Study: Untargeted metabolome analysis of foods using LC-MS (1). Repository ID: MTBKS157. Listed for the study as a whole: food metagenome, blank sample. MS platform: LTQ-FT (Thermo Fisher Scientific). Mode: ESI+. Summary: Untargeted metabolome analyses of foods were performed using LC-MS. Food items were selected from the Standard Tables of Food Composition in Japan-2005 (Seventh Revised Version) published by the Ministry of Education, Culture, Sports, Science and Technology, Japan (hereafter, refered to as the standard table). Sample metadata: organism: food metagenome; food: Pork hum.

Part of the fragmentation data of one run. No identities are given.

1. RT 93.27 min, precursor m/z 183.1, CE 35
strong (>30%): 146.8 164.9
medium (5-30%): 128.9

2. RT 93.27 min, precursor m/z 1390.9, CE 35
strong (>30%): 507.8

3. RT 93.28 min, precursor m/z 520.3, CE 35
strong (>30%): 502.5
medium (5-30%): 184.1

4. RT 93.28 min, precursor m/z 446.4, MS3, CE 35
strong (>30%): 292.4
medium (5-30%): 293.3

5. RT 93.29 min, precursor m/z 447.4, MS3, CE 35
strong (>30%): 293.3
medium (5-30%): 292.3

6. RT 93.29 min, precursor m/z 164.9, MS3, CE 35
strong (>30%): 147.0
medium (5-30%): 128.9

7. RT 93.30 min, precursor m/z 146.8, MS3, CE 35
strong (>30%): 69.0 128.8
medium (5-30%): 103.1

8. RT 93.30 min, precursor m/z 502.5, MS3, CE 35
strong (>30%): 443.3
medium (5-30%): 147.2 307.4 319.4 361.5 466.6

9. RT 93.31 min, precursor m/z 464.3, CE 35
strong (>30%): 447.3
medium (5-30%): 310.4 311.4 446.6
weak (<5%): 293.3

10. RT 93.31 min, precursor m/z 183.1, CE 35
strong (>30%): 146.9 164.9
medium (5-30%): 128.9

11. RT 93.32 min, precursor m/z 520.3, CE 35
strong (>30%): 502.4
medium (5-30%): 184.0

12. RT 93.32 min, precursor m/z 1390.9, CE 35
strong (>30%): 556.3 604.2

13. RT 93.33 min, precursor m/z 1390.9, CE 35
strong (>30%): 1091.1
medium (5-30%): 719.1 784.0 800.9 1261.7

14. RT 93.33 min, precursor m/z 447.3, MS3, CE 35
strong (>30%): 293.4
medium (5-30%): 292.3

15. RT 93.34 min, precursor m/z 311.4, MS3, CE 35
strong (>30%): 293.5
medium (5-30%): 98.0 110.9 127.8 139.1 215.2 239.4
weak (<5%): 138.1 169.1 229.8

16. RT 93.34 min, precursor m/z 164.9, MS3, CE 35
strong (>30%): 146.9
medium (5-30%): 129.0

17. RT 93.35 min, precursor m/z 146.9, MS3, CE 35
strong (>30%): 68.9 128.9
medium (5-30%): 111.1

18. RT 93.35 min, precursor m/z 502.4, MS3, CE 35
strong (>30%): 443.4
medium (5-30%): 245.4 323.7 348.6
weak (<5%): 163.1 211.3

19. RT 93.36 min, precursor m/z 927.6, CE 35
strong (>30%): 464.4
medium (5-30%): 446.2
weak (<5%): 310.6 446.8 463.6

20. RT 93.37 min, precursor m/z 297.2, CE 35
strong (>30%): 279.2
medium (5-30%): 261.3

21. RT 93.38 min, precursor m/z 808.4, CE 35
strong (>30%): 690.5 790.6
medium (5-30%): 607.6 617.8 650.4 746.4 761.7 771.3 772.6 789.6

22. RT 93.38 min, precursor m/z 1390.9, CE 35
strong (>30%): 876.1 1111.7 1135.7 1324.6
medium (5-30%): 1247.8

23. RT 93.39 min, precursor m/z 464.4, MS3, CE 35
strong (>30%): 446.4
medium (5-30%): 292.5 310.4 456.5

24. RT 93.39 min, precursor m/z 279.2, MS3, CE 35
strong (>30%): 261.2
medium (5-30%): 147.0 163.1 165.1 169.1 209.1 221.2 223.3 233.2 243.1

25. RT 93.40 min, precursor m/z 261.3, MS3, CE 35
strong (>30%): 163.0 243.3
medium (5-30%): 145.0 149.2 173.4 179.0 187.1 191.3 219.2 233.5

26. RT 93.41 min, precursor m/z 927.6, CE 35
strong (>30%): 464.3
medium (5-30%): 310.5 446.4
weak (<5%): 292.4

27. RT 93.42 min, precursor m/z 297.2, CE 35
strong (>30%): 279.2
weak (<5%): 261.2

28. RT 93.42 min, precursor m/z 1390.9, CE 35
strong (>30%): 543.4 578.2 805.6

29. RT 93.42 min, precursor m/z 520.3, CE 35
strong (>30%): 502.3
medium (5-30%): 184.0
weak (<5%): 205.8 503.3

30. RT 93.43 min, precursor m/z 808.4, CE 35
strong (>30%): 422.4 527.1 612.7 648.6 772.7 790.6
medium (5-30%): 351.2 433.5 667.7 735.6

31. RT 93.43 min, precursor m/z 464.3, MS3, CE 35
strong (>30%): 310.3 446.5
medium (5-30%): 292.6 369.2

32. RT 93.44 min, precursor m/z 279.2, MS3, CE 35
strong (>30%): 243.3 261.2
medium (5-30%): 147.2 163.0 165.1 173.0 181.1 195.1 233.3 251.3

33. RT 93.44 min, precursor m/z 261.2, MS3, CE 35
strong (>30%): 243.3
medium (5-30%): 147.1 150.2 163.3 179.2
weak (<5%): 173.2 175.3

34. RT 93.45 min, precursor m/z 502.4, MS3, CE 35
strong (>30%): 443.4

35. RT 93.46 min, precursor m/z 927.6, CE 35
strong (>30%): 464.4
medium (5-30%): 310.5 446.4
weak (<5%): 477.4 712.7 768.2

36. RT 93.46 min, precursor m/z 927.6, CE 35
strong (>30%): 464.3 465.4
medium (5-30%): 310.5 446.3 447.6 573.2 752.9 781.6 882.2 910.5

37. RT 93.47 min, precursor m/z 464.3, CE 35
strong (>30%): 447.4 448.3
medium (5-30%): 310.4 311.4 312.4 446.4

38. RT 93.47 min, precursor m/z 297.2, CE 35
strong (>30%): 279.3
weak (<5%): 261.2

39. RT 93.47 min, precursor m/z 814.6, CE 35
strong (>30%): 796.7
medium (5-30%): 518.4 585.6 795.4
weak (<5%): 578.6

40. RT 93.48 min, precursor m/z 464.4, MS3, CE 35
strong (>30%): 310.4 446.4
weak (<5%): 292.5

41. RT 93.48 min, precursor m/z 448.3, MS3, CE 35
strong (>30%): 292.4 293.3 294.4

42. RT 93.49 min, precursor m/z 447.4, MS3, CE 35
strong (>30%): 292.4 293.5 294.5

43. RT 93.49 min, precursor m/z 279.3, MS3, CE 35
strong (>30%): 243.3 261.3
medium (5-30%): 147.0 163.1 165.1 173.0 181.3 233.2 251.3
weak (<5%): 191.3

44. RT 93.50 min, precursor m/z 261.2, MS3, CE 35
strong (>30%): 243.2
medium (5-30%): 116.8 147.0 172.9 175.1 186.9 233.3
weak (<5%): 207.6

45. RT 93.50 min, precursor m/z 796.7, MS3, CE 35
strong (>30%): 778.5
medium (5-30%): 265.7 347.8 517.2

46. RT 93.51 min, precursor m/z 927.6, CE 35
strong (>30%): 464.4 465.4
medium (5-30%): 310.4 357.4 446.5 910.1 910.8
weak (<5%): 447.5 550.9

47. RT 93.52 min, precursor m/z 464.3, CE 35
strong (>30%): 447.3 448.3
medium (5-30%): 310.5 311.4 312.5
weak (<5%): 293.4

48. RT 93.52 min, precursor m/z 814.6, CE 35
strong (>30%): 796.6
medium (5-30%): 351.3 518.3 778.6
weak (<5%): 678.8 795.3

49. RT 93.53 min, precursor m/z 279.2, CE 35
strong (>30%): 204.9 243.2 261.3
medium (5-30%): 161.1 163.0 165.1 173.2 181.1 195.2 209.2

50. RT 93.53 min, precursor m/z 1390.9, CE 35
strong (>30%): 891.1
medium (5-30%): 370.4 505.9

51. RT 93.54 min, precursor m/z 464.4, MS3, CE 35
strong (>30%): 446.3
medium (5-30%): 179.2 310.5 370.9 437.2

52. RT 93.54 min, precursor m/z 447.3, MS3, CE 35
strong (>30%): 293.3
medium (5-30%): 292.3 294.5

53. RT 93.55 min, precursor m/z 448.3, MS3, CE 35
strong (>30%): 292.4 293.4 294.4

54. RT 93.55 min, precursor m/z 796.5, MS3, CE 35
strong (>30%): 778.6
medium (5-30%): 394.5 462.4 472.2 518.4 753.1
weak (<5%): 355.3 515.8 519.5 613.7

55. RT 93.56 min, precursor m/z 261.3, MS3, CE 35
strong (>30%): 243.3
medium (5-30%): 135.0 145.2 147.0 149.0 161.2 163.1 175.1 203.5 215.2

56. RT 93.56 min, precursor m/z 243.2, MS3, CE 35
strong (>30%): 135.2 159.1 161.0 173.0 187.1 201.1
medium (5-30%): 131.0 132.8 147.0 175.1

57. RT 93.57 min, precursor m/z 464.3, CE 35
strong (>30%): 446.3
medium (5-30%): 310.4
weak (<5%): 292.4

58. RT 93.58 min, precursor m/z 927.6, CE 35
strong (>30%): 446.5 464.5 465.4
medium (5-30%): 310.5 690.5 712.8 910.5
weak (<5%): 836.6 885.8

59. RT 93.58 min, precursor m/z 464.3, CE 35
strong (>30%): 447.5 448.4
medium (5-30%): 310.4 311.4 312.5 446.5

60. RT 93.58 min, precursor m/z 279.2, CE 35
strong (>30%): 204.8 243.2 261.3
medium (5-30%): 147.1 149.1 163.1 165.1 209.1 223.1 233.3

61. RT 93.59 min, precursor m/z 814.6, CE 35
strong (>30%): 796.6
medium (5-30%): 361.6 474.3 753.2 770.2 771.4
weak (<5%): 473.6 518.3 666.5 729.9

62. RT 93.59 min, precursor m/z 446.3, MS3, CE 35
strong (>30%): 292.4

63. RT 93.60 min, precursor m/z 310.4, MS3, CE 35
strong (>30%): 266.5 292.4
medium (5-30%): 95.0 100.1 121.3 123.0 127.8 200.1 214.4 275.1

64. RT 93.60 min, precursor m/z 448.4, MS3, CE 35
strong (>30%): 292.4 293.3 294.4

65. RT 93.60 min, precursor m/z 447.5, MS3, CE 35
strong (>30%): 292.4 293.3 294.3

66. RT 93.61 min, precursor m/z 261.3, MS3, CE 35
strong (>30%): 243.3
medium (5-30%): 131.1 135.1 147.1 149.1 163.2 165.2 176.8 187.1 233.2

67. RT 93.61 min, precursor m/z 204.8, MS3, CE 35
strong (>30%): 149.1 163.1 187.0

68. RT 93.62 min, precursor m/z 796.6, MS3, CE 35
strong (>30%): 376.7 395.3 444.3 567.4
medium (5-30%): 369.5 518.7

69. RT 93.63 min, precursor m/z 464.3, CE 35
strong (>30%): 310.4 446.3
weak (<5%): 292.4

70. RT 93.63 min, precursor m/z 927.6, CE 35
strong (>30%): 333.4 464.3 465.0 466.5 550.7 553.2 747.3
medium (5-30%): 330.1 420.3 813.6

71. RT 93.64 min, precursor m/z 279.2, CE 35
strong (>30%): 243.2 261.3
medium (5-30%): 137.0 147.2 163.1 165.1 181.2 204.8 209.1 223.2

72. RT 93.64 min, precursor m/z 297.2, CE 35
strong (>30%): 280.3
medium (5-30%): 262.3 279.4

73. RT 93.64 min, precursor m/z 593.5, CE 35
strong (>30%): 279.2 297.2 574.9
medium (5-30%): 243.4 261.4 295.2 315.2 409.4 575.7 593.2

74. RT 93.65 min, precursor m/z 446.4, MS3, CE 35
strong (>30%): 292.4

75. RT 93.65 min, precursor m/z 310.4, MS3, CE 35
strong (>30%): 292.4
medium (5-30%): 97.1 100.1 111.0 128.0 180.2 208.4 266.3
weak (<5%): 121.1 267.2

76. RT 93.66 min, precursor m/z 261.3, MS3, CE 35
strong (>30%): 243.2
medium (5-30%): 94.9 105.0 121.1 137.1 147.2 165.0 173.1 176.9 233.3

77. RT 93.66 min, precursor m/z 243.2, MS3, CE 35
strong (>30%): 131.1 133.0 161.1 173.1 187.2
medium (5-30%): 145.0 158.9 163.2 201.3 215.1

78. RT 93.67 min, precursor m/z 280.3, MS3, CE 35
strong (>30%): 244.2 262.3
medium (5-30%): 148.1 163.1 164.1 165.1 166.1 182.0 234.3 252.3

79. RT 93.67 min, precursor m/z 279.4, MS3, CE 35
strong (>30%): 165.1 243.2 261.2
medium (5-30%): 108.9 147.0 163.0 173.2 175.1 209.2 233.2

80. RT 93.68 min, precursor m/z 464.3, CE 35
strong (>30%): 310.4 446.3
weak (<5%): 292.5

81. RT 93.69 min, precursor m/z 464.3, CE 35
strong (>30%): 446.4 447.3
medium (5-30%): 310.4 311.4
weak (<5%): 292.4

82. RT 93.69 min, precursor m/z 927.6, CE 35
strong (>30%): 312.3 464.9 466.2
medium (5-30%): 323.1 425.1 536.6 746.3 868.8

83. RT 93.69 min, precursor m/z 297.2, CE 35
strong (>30%): 280.3
medium (5-30%): 262.5

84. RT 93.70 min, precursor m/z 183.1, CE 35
strong (>30%): 146.8 164.9
medium (5-30%): 128.9

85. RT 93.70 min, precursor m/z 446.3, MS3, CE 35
strong (>30%): 292.3

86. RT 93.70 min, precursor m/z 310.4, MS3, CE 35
strong (>30%): 266.5 292.3
medium (5-30%): 93.0 94.9 108.8 142.1 185.9 198.2 214.2 226.3

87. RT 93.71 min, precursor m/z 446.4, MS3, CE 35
strong (>30%): 292.3 293.4

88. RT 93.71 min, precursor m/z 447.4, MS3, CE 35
strong (>30%): 293.4
medium (5-30%): 292.5

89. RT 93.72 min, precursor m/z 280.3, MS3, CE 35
strong (>30%): 244.3 262.2
medium (5-30%): 164.1 165.0 166.0 209.7 234.1
weak (<5%): 146.1 181.0 182.1

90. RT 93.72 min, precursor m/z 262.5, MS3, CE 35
strong (>30%): 164.1 234.2 244.4
medium (5-30%): 97.1 100.1 100.9 147.1 163.1 178.1 202.1

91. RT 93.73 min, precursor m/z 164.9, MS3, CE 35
strong (>30%): 147.0
medium (5-30%): 129.0

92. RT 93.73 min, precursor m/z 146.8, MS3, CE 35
strong (>30%): 68.8
medium (5-30%): 84.9 101.0 111.0 128.9
weak (<5%): 104.8

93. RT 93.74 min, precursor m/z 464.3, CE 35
strong (>30%): 310.4 446.3 447.3
medium (5-30%): 311.4
weak (<5%): 292.4

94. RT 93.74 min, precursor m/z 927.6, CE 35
strong (>30%): 447.4 464.4 465.4
medium (5-30%): 324.8 452.9 573.2 627.5 632.9 672.4 747.3

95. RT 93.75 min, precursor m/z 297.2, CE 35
strong (>30%): 280.2
medium (5-30%): 262.3 279.2

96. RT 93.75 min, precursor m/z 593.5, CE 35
strong (>30%): 279.3 297.2 575.4
medium (5-30%): 277.4 315.2 409.2 533.4 557.4 574.4
weak (<5%): 371.4

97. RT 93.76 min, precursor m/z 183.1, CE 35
strong (>30%): 146.9 164.9
medium (5-30%): 129.0

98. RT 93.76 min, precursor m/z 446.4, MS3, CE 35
strong (>30%): 292.4
weak (<5%): 293.4

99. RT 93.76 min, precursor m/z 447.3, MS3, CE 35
strong (>30%): 293.4
medium (5-30%): 292.5

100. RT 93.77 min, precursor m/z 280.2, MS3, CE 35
strong (>30%): 244.2 262.3
medium (5-30%): 163.3 164.2 165.0 173.0 182.1 220.3 233.8 234.5
